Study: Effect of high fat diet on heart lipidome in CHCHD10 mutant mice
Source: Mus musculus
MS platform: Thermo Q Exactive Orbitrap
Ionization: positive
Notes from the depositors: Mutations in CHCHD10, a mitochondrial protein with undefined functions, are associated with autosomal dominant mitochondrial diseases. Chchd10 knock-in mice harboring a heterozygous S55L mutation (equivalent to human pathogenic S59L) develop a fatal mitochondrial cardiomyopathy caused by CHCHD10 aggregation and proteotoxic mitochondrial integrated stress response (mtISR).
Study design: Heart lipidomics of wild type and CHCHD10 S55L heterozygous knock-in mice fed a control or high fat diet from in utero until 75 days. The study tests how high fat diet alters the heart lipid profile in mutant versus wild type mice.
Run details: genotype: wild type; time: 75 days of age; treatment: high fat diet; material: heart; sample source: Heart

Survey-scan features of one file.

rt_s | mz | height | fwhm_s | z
1362 | 682.670 | 7.0e5 | 9 | 1
1362 | 658.647 | 6.9e5 | 11 | 1
1362 | 869.722 | 4.6e5 | 18 | -
1362 | 572.525 | 4.1e5 | 25 | 1
1362 | 901.745 | 3.1e5 | 5 | -
1362 | 958.804 | 3.1e5 | 18 | 1
1362 | 776.557 | 3.0e5 | 25 | -
1362 | 739.055 | 2.7e5 | 10 | -
1362 | 387.289 | 2.6e5 | 6 | -
1363 | 565.553 | 1.1e6 | 8 | 1
1363 | 639.648 | 4.8e5 | 9 | -
1363 | 798.679 | 3.3e5 | 28 | -
1364 | 751.764 | 2.4e6 | 8 | 1
1364 | 708.697 | 1.5e6 | 8 | 1
1364 | 723.732 | 1.2e6 | 8 | 1
1364 | 614.623 | 1.2e6 | 7 | 1
1364 | 672.625 | 9.4e5 | 6 | 1
1364 | 587.504 | 9.2e5 | 9 | 1
1364 | 609.581 | 8.4e5 | 11 | 1
1364 | 583.567 | 7.9e5 | 9 | 1
1364 | 662.947 | 7.6e5 | 70 | 1
1364 | 674.522 | 6.7e5 | 11 | -
1364 | 677.661 | 5.0e5 | 13 | -
1364 | 782.685 | 4.1e5 | 18 | -
1364 | 923.768 | 4.1e5 | 14 | 1
1364 | 808.581 | 3.9e5 | 48 | -
1364 | 264.268 | 3.0e5 | 7 | -
1364 | 1041.806 | 2.9e5 | 11 | -
1364 | 1010.813 | 2.6e5 | 6 | -
1365 | 696.613 | 4.2e6 | 9 | 1
1365 | 722.628 | 3.2e6 | 9 | 1
1365 | 737.748 | 2.7e6 | 8 | 1
1365 | 694.681 | 2.2e6 | 8 | 1
1365 | 792.553 | 1.4e6 | 13 | 1
1365 | 855.743 | 1.2e6 | 13 | 1
1365 | 760.644 | 1.1e6 | 23 | 1
1365 | 608.633 | 8.8e5 | 8 | 1
1365 | 661.611 | 8.0e5 | 8 | 1
1365 | 591.570 | 8.0e5 | 9 | 1
1365 | 912.764 | 8.0e5 | 18 | 1
1365 | 670.597 | 7.6e5 | 8 | 1
1365 | 1042.817 | 6.6e5 | 8 | 1
1365 | 944.739 | 4.9e5 | 22 | -
1365 | 678.639 | 4.7e5 | 12 | 1
1365 | 383.330 | 3.8e5 | 25 | -
1365 | 742.614 | 3.4e5 | 11 | -
1365 | 864.873 | 2.5e5 | 11 | -
1366 | 994.329 | 5.8e6 | 8 | 1
1366 | 1128.315 | 1.9e6 | 7 | 1
1366 | 865.767 | 8.3e5 | 21 | -
1366 | 1060.828 | 5.4e5 | 12 | 1
1366 | 884.733 | 2.8e5 | 18 | 1
1366 | 991.790 | 2.7e5 | 6 | -
1366 | 997.781 | 2.5e5 | 5 | -
1368 | 1032.820 | 1.8e6 | 8 | 1
1368 | 872.709 | 9.5e5 | 8 | 1
1368 | 635.595 | 6.4e5 | 11 | 1
1368 | 617.585 | 4.3e5 | 7 | -
1368 | 848.630 | 4.2e5 | 7 | 1
1368 | 836.676 | 3.2e5 | 20 | -
1368 | 613.518 | 2.8e5 | 11 | -
1369 | 786.659 | 1.2e6 | 19 | -
1369 | 860.733 | 1.1e6 | 15 | 1
1369 | 796.701 | 6.1e5 | 11 | 1
1369 | 704.690 | 5.3e5 | 11 | 1
1369 | 819.529 | 4.0e5 | 6 | -
1369 | 945.744 | 3.3e5 | 14 | -
1369 | 748.644 | 3.2e5 | 15 | 1
1369 | 652.624 | 3.1e5 | 8 | 1
1369 | 626.606 | 2.9e5 | 11 | -
1369 | 1189.766 | 2.5e5 | 8 | -
1370 | 835.487 | 6.5e5 | 16 | -
1370 | 882.766 | 5.9e5 | 15 | -
1371 | 886.748 | 9.2e5 | 22 | 1
1371 | 1059.819 | 9.1e5 | 8 | -
1371 | 834.717 | 7.9e5 | 25 | 1
1371 | 699.594 | 4.3e5 | 12 | -
1371 | 1171.753 | 4.2e5 | 12 | 1
1371 | 619.529 | 3.8e5 | 12 | -
1371 | 384.420 | 3.1e5 | 7 | -
1371 | 910.749 | 2.9e5 | 12 | 1
1371 | 936.764 | 2.8e5 | 25 | -
1371 | 875.769 | 2.5e5 | 9 | -
1371 | 714.587 | 2.4e5 | 14 | -
1372 | 828.649 | 2.8e6 | 7 | 1
1372 | 934.805 | 1.9e6 | 14 | 1
1372 | 908.790 | 1.4e6 | 14 | 1
1372 | 794.619 | 1.1e6 | 20 | -
1372 | 806.569 | 9.8e5 | 45 | 1
1372 | 1028.803 | 9.1e5 | 9 | 1
1372 | 874.785 | 8.9e5 | 5 | -
1372 | 782.570 | 7.6e5 | 42 | 1
1372 | 902.816 | 7.1e5 | 6 | 1
1372 | 876.803 | 6.8e5 | 5 | 1
1372 | 1054.819 | 6.6e5 | 9 | 1
1372 | 900.802 | 6.3e5 | 5 | -
1372 | 758.568 | 4.7e5 | 38 | 1
1372 | 734.569 | 4.5e5 | 18 | -
1372 | 708.648 | 4.5e5 | 12 | -
1372 | 850.785 | 4.3e5 | 8 | -
1372 | 810.659 | 4.1e5 | 19 | 1
1372 | 793.613 | 4.1e5 | 8 | -
1372 | 600.467 | 3.9e5 | 8 | -
1372 | 656.617 | 2.9e5 | 8 | -
1372 | 820.847 | 2.8e5 | 8 | -
1372 | 645.544 | 2.7e5 | 9 | -
1372 | 1018.817 | 2.6e5 | 12 | -
1373 | 682.634 | 7.3e5 | 11 | 1
1373 | 853.515 | 2.6e5 | 7 | -
1373 | 736.061 | 2.5e5 | 16 | -
1375 | 653.663 | 1.8e6 | 8 | 1
1375 | 675.535 | 9.4e5 | 22 | 1
1375 | 696.686 | 8.6e5 | 11 | 1
1375 | 892.721 | 6.7e5 | 8 | 1
1375 | 636.555 | 4.8e5 | 16 | 1
1375 | 726.696 | 3.9e5 | 9 | -
1376 | 664.660 | 2.5e6 | 9 | 1
1376 | 646.649 | 1.7e6 | 8 | 1
1376 | 754.669 | 6.7e5 | 7 | 1
1376 | 806.686 | 4.4e5 | 8 | 1
1376 | 862.694 | 3.2e5 | 9 | -
1376 | 888.708 | 3.1e5 | 8 | 1
1376 | 437.362 | 2.6e5 | 5 | -
1377 | 1068.348 | 3.8e6 | 7 | 1
1377 | 651.532 | 2.4e6 | 26 | 1
1377 | 866.778 | 1.3e6 | 18 | 1
1377 | 615.534 | 9.0e5 | 7 | 1
1377 | 653.549 | 7.1e5 | 31 | 1
1377 | 730.669 | 6.7e5 | 8 | 1
1377 | 782.644 | 5.8e5 | 6 | 1
1377 | 806.723 | 4.7e5 | 7 | 1
1377 | 661.951 | 3.8e5 | 71 | -
1377 | 1005.807 | 3.6e5 | 7 | -
1377 | 826.713 | 3.6e5 | 7 | 1
1377 | 895.812 | 3.5e5 | 6 | -
1377 | 589.520 | 3.4e5 | 8 | -
1377 | 921.828 | 3.0e5 | 6 | -
1377 | 974.871 | 2.7e5 | 6 | -
1377 | 766.692 | 2.6e5 | 13 | -
1377 | 944.826 | 2.6e5 | 12 | 1
1377 | 821.741 | 2.5e5 | 6 | 1
1378 | 684.613 | 3.0e6 | 14 | -
1378 | 838.692 | 9.2e5 | 11 | 1
1378 | 728.654 | 8.3e5 | 6 | 1
1378 | 883.774 | 7.6e5 | 12 | 1
1378 | 704.655 | 7.0e5 | 5 | -
1378 | 857.758 | 6.6e5 | 8 | -
1378 | 858.761 | 5.9e5 | 7 | -
1378 | 969.836 | 5.5e5 | 5 | -
1378 | 780.707 | 5.3e5 | 7 | -
1378 | 1035.817 | 5.2e5 | 6 | -
1378 | 838.748 | 5.1e5 | 8 | 1
1378 | 832.701 | 5.0e5 | 7 | 1
1378 | 794.721 | 4.8e5 | 8 | -
1378 | 972.857 | 4.7e5 | 11 | -
1378 | 551.504 | 4.6e5 | 37 | -
1378 | 995.850 | 3.9e5 | 5 | -
1378 | 940.792 | 3.5e5 | 11 | -
1378 | 858.718 | 3.3e5 | 6 | -
1378 | 664.945 | 3.0e5 | 29 | -
1378 | 845.721 | 3.0e5 | 9 | -
1378 | 774.660 | 2.9e5 | 12 | -
1378 | 622.649 | 2.9e5 | 6 | -
1378 | 998.872 | 2.7e5 | 5 | -
1378 | 832.739 | 2.7e5 | 6 | -
1378 | 958.843 | 2.4e5 | 7 | -
1379 | 918.810 | 2.7e6 | 20 | -
1379 | 1042.820 | 1.6e6 | 12 | -
1379 | 269.226 | 1.3e6 | 6 | -
1379 | 687.627 | 1.2e6 | 6 | 1
1379 | 722.665 | 1.2e6 | 6 | -
1379 | 836.732 | 9.5e5 | 8 | -
1379 | 871.735 | 8.7e5 | 19 | -
1379 | 549.487 | 7.7e5 | 9 | 1
1379 | 810.718 | 6.8e5 | 6 | 1
1379 | 836.491 | 3.4e5 | 14 | -
1379 | 939.781 | 3.4e5 | 19 | -
1379 | 890.723 | 3.2e5 | 5 | -
1379 | 752.675 | 2.9e5 | 7 | -
1380 | 892.794 | 3.4e6 | 20 | 1
1380 | 809.491 | 2.7e6 | 8 | 1
1380 | 1043.823 | 1.6e6 | 6 | 1
1380 | 842.701 | 5.6e5 | 5 | -
1382 | 453.300 | 1.6e6 | 5 | -
1382 | 263.128 | 1.1e6 | 8 | -
1382 | 612.558 | 9.3e5 | 12 | -
1383 | 331.190 | 3.6e6 | 9 | 1
1383 | 631.471 | 2.6e6 | 9 | 1
1383 | 409.382 | 2.1e6 | 8 | -
1383 | 585.539 | 2.0e6 | 9 | -
1383 | 781.612 | 2.0e6 | 9 | 1
1383 | 823.658 | 2.0e6 | 9 | 1
1383 | 643.472 | 1.9e6 | 6 | -
1383 | 341.320 | 1.8e6 | 9 | -
1383 | 319.190 | 1.6e6 | 8 | -
1383 | 381.351 | 1.6e6 | 9 | 1
1383 | 915.783 | 1.4e6 | 22 | -
1383 | 696.650 | 1.3e6 | 9 | -
1383 | 345.206 | 1.2e6 | 8 | -
1383 | 423.398 | 6.7e5 | 7 | -
1383 | 367.336 | 5.8e5 | 13 | -
1383 | 597.539 | 5.0e5 | 8 | -
1384 | 699.534 | 5.3e6 | 8 | 1
1384 | 763.601 | 4.9e6 | 9 | 1
1384 | 739.566 | 4.7e6 | 8 | 1
1384 | 507.346 | 4.4e6 | 9 | 1
1384 | 833.584 | 4.4e6 | 9 | 1
1384 | 373.237 | 4.0e6 | 9 | 1
1384 | 599.554 | 3.9e6 | 8 | 1
1384 | 545.508 | 3.4e6 | 8 | 1
1384 | 327.304 | 3.0e6 | 9 | 1
1384 | 685.519 | 3.0e6 | 9 | 1
1384 | 481.331 | 2.8e6 | 9 | -
1384 | 563.410 | 2.6e6 | 9 | 1
1384 | 1143.365 | 2.6e6 | 8 | -
1384 | 387.252 | 2.6e6 | 9 | 1
1384 | 477.445 | 2.5e6 | 8 | 1
1384 | 549.394 | 2.4e6 | 9 | 1
1384 | 465.445 | 2.0e6 | 6 | -
1384 | 657.488 | 1.9e6 | 7 | 1
1384 | 463.429 | 1.9e6 | 7 | 1
1384 | 589.425 | 1.9e6 | 9 | 1
1384 | 285.257 | 1.5e6 | 6 | -
1384 | 381.242 | 1.5e6 | 8 | -
1384 | 407.367 | 1.3e6 | 8 | -
1384 | 401.268 | 1.3e6 | 6 | -
1384 | 273.257 | 7.7e5 | 9 | -
1384 | 449.414 | 6.7e5 | 7 | -
1384 | 531.493 | 6.6e5 | 8 | -
1384 | 475.429 | 6.4e5 | 7 | -
1384 | 355.226 | 6.2e5 | 7 | -
1384 | 435.398 | 5.9e5 | 7 | -
1384 | 543.492 | 5.7e5 | 8 | -
1384 | 449.305 | 5.3e5 | 8 | -
1384 | 251.127 | 4.8e5 | 8 | -
1384 | 359.221 | 4.4e5 | 8 | -
1385 | 777.617 | 5.4e6 | 8 | 1
1385 | 727.566 | 4.2e6 | 8 | 1
1385 | 575.409 | 4.2e6 | 8 | 1
1385 | 1144.366 | 3.2e6 | 9 | 1
1385 | 838.667 | 3.1e6 | 8 | -
1385 | 617.456 | 3.0e6 | 8 | 1
1385 | 495.346 | 2.6e6 | 9 | 1
1385 | 395.367 | 2.4e6 | 8 | 1
1385 | 796.569 | 2.2e6 | 8 | -
1385 | 427.284 | 2.0e6 | 8 | 1
1385 | 1142.366 | 2.0e6 | 8 | -
1385 | 413.268 | 1.6e6 | 12 | -
1385 | 355.335 | 1.4e6 | 6 | -
1385 | 299.273 | 1.3e6 | 6 | -
1385 | 731.575 | 1.3e6 | 9 | -
1385 | 353.320 | 1.2e6 | 7 | -
1385 | 950.732 | 1.2e6 | 7 | 1
1385 | 522.365 | 1.1e6 | 5 | -
1385 | 914.725 | 5.4e5 | 13 | -
1386 | 888.765 | 3.0e6 | 21 | 1
1386 | 521.362 | 2.0e6 | 9 | -
1386 | 439.284 | 1.9e6 | 9 | -
1386 | 611.555 | 1.9e6 | 8 | -
1386 | 914.780 | 1.8e6 | 26 | -
1386 | 259.242 | 1.6e6 | 8 | -
1386 | 493.331 | 1.1e6 | 11 | -
1386 | 469.331 | 1.1e6 | 7 | -
1386 | 385.237 | 5.5e5 | 8 | -
1387 | 828.684 | 5.3e6 | 8 | 1
1387 | 531.408 | 2.9e6 | 129 | -
1387 | 862.747 | 1.4e6 | 34 | 1
1387 | 678.676 | 1.4e6 | 8 | 1
1387 | 313.289 | 1.3e6 | 9 | -
1387 | 615.534 | 1.2e6 | 8 | -
1387 | 537.393 | 1.1e6 | 8 | -
1387 | 1018.819 | 9.3e5 | 5 | -
1387 | 271.242 | 7.3e5 | 7 | -
1389 | 724.644 | 1.4e6 | 7 | 1
1389 | 637.612 | 7.6e5 | 8 | -
1389 | 313.273 | 6.3e5 | 25 | -
1389 | 964.793 | 2.9e5 | 9 | -
1390 | 966.754 | 2.5e6 | 9 | 1
1390 | 750.660 | 9.8e5 | 9 | -
1390 | 786.600 | 8.8e5 | 25 | -
1390 | 619.602 | 7.7e5 | 5 | -
1390 | 636.664 | 6.7e5 | 6 | -
1390 | 938.779 | 6.2e5 | 7 | -
1390 | 873.753 | 5.9e5 | 4 | -
1390 | 826.669 | 5.7e5 | 5 | -
1390 | 810.716 | 5.2e5 | 13 | -
1390 | 611.597 | 5.0e5 | 8 | -
1391 | 815.695 | 2.2e6 | 12 | -
1391 | 890.723 | 2.1e6 | 13 | 1
1391 | 811.601 | 9.5e5 | 36 | -
1391 | 339.289 | 8.2e5 | 11 | -
1391 | 782.570 | 6.8e5 | 18 | -
1391 | 846.291 | 4.2e5 | 14 | -
1391 | 937.825 | 4.0e5 | 6 | -
1391 | 640.587 | 3.1e5 | 8 | -
1392 | 864.706 | 2.3e6 | 14 | 1
1392 | 920.825 | 1.7e6 | 15 | 1
1392 | 940.738 | 1.0e6 | 8 | -
1392 | 549.487 | 5.9e5 | 6 | -
1392 | 732.722 | 5.3e5 | 6 | -
1392 | 633.637 | 3.3e5 | 17 | -
1392 | 675.534 | 3.3e5 | 7 | -
1392 | 787.668 | 3.1e5 | 20 | -
1392 | 664.631 | 3.0e5 | 5 | -
1392 | 1187.749 | 2.9e5 | 5 | -
1393 | 894.809 | 1.7e6 | 12 | 1
1393 | 776.676 | 1.1e6 | 12 | 1
1393 | 383.330 | 4.9e5 | 13 | -
1393 | 768.553 | 4.8e5 | 21 | -
1393 | 622.613 | 4.1e5 | 15 | -
1393 | 1001.891 | 3.1e5 | 5 | -
1393 | 920.311 | 3.0e5 | 15 | -
1393 | 986.873 | 2.9e5 | 9 | -
1393 | 684.649 | 2.5e5 | 7 | -
1395 | 842.709 | 3.2e6 | 8 | -
1395 | 1032.834 | 3.0e6 | 11 | 1
1395 | 724.717 | 1.2e6 | 12 | 1
1395 | 802.691 | 8.1e5 | 13 | 1
1395 | 680.691 | 6.7e5 | 10 | 1
1395 | 940.792 | 5.3e5 | 20 | -
1395 | 808.703 | 5.1e5 | 8 | 1
1395 | 710.665 | 4.8e5 | 8 | -
1395 | 635.541 | 4.5e5 | 12 | -
1395 | 642.603 | 4.4e5 | 17 | 1
1395 | 385.273 | 4.0e5 | 40 | -
1395 | 787.604 | 4.0e5 | 17 | -
1395 | 995.329 | 3.6e5 | 11 | -
1395 | 846.790 | 3.3e5 | 6 | -
1395 | 738.059 | 3.3e5 | 12 | -
1395 | 754.727 | 3.2e5 | 5 | -
1395 | 1121.995 | 3.2e5 | 13 | -
1395 | 921.311 | 3.1e5 | 12 | -
1395 | 960.858 | 3.1e5 | 8 | 1
1395 | 630.618 | 3.0e5 | 14 | -
1395 | 1062.846 | 2.8e5 | 6 | -
1395 | 949.861 | 2.6e5 | 16 | -
1396 | 712.644 | 3.5e6 | 11 | 1
1396 | 1018.783 | 1.5e6 | 10 | 1
1396 | 834.717 | 1.3e6 | 10 | 1
1396 | 834.754 | 1.0e6 | 10 | -
1396 | 874.786 | 1.0e6 | 16 | -
1396 | 794.645 | 8.7e5 | 9 | -
1396 | 806.569 | 6.3e5 | 31 | -
1396 | 997.867 | 6.0e5 | 8 | 1
1396 | 822.753 | 6.0e5 | 12 | 1
1396 | 808.735 | 5.6e5 | 7 | 1
1396 | 522.561 | 5.5e5 | 7 | -
1396 | 606.552 | 4.5e5 | 19 | -
1396 | 398.435 | 4.4e5 | 6 | -
1396 | 946.840 | 3.7e5 | 15 | -
1396 | 773.274 | 2.7e5 | 21 | -
1396 | 655.565 | 2.7e5 | 14 | -
1396 | 808.581 | 2.6e5 | 15 | -
1397 | 865.766 | 1.2e6 | 17 | -
1397 | 848.768 | 1.2e6 | 10 | 1
1397 | 860.732 | 9.3e5 | 11 | 1
1397 | 860.769 | 9.1e5 | 13 | 1
1397 | 632.528 | 5.1e5 | 31 | -
1397 | 820.739 | 5.0e5 | 7 | -
1397 | 769.632 | 4.9e5 | 10 | 1
1397 | 1023.883 | 4.5e5 | 6 | 1
1397 | 551.503 | 4.0e5 | 15 | -
1397 | 872.770 | 3.6e5 | 12 | -
1397 | 491.409 | 3.6e5 | 10 | -
1397 | 467.409 | 3.4e5 | 5 | -
1397 | 473.399 | 3.2e5 | 12 | -
1397 | 734.569 | 3.0e5 | 12 | -
1397 | 948.967 | 3.0e5 | 12 | -
1397 | 680.480 | 2.9e5 | 18 | -
1398 | 916.738 | 2.5e6 | 15 | 1
1398 | 1070.850 | 2.4e6 | 11 | 1
1398 | 1008.834 | 1.3e6 | 11 | 1
1398 | 838.747 | 9.0e5 | 12 | 1
1398 | 793.613 | 6.2e5 | 8 | 1
1398 | 828.708 | 5.6e5 | 11 | 1
1398 | 614.571 | 5.3e5 | 18 | 1
1398 | 833.742 | 4.1e5 | 10 | -
1398 | 660.952 | 3.7e5 | 17 | -
1398 | 807.725 | 3.6e5 | 13 | -
1398 | 956.802 | 3.5e5 | 7 | -
1398 | 954.790 | 3.4e5 | 5 | 1
1398 | 698.255 | 3.4e5 | 13 | 1
1398 | 665.460 | 2.9e5 | 20 | -
1398 | 617.549 | 2.8e5 | 10 | -
1398 | 945.827 | 2.8e5 | 8 | -
1398 | 493.425 | 2.5e5 | 8 | -
1398 | 512.416 | 2.4e5 | 17 | -
1399 | 890.779 | 4.2e6 | 24 | 1
1399 | 870.696 | 3.0e6 | 8 | 1
1399 | 875.789 | 6.6e5 | 23 | -
1399 | 947.843 | 2.9e5 | 11 | -
1401 | 837.521 | 5.3e6 | 7 | 1
1401 | 916.795 | 3.1e6 | 25 | 1
1401 | 864.764 | 2.0e6 | 26 | -
1401 | 856.724 | 1.8e6 | 13 | 1
1401 | 1044.798 | 1.0e6 | 8 | 1
1401 | 662.947 | 7.3e5 | 29 | -
1401 | 821.662 | 6.3e5 | 13 | 1
1401 | 885.780 | 3.4e5 | 14 | -
1401 | 1035.852 | 2.7e5 | 7 | -
